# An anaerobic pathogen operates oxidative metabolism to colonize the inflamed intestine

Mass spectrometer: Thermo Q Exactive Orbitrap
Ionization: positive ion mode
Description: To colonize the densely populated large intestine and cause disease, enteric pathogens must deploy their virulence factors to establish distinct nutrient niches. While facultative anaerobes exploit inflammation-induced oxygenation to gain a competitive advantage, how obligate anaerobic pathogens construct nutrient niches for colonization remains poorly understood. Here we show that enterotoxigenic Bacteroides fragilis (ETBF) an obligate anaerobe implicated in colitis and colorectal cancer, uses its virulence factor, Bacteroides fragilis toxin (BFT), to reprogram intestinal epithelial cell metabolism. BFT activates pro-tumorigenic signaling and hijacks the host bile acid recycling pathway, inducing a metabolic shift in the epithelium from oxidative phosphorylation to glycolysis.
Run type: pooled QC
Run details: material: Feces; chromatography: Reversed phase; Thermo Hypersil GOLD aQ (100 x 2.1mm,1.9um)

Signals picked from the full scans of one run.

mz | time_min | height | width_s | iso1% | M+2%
84.0812 | 29.72 | 2.2e7 | 1 | 7 | -
84.0812 | 29.73 | 2.4e7 | 1 | 7 | -
84.0812 | 29.74 | 2.6e7 | 2 | - | -
84.0812 | 29.75 | 2.4e7 | 2 | - | -
84.0812 | 29.77 | 2.5e7 | 1 | 6 | -
84.0812 | 29.79 | 2.4e7 | 3 | 0 | -
84.0812 | 29.81 | 2.5e7 | 2 | 6 | -
84.0812 | 29.82 | 2.3e7 | 1 | 6 | -
84.0812 | 29.83 | 2.3e7 | 1 | - | -
84.0812 | 29.84 | 2.3e7 | 1 | - | -
84.0812 | 29.85 | 2.5e7 | 1 | - | -
84.0812 | 29.87 | 2.5e7 | 2 | 0 | -
84.0812 | 29.88 | 2.4e7 | 1 | 6 | -
84.0812 | 29.89 | 2.4e7 | 2 | 0 | -
84.0812 | 29.92 | 2.4e7 | 1 | - | -
84.0812 | 29.93 | 2.4e7 | 3 | - | -
84.0812 | 29.96 | 2.5e7 | 2 | - | -
84.0812 | 29.97 | 2.3e7 | 1 | - | -
84.0812 | 29.99 | 2.4e7 | 2 | - | -
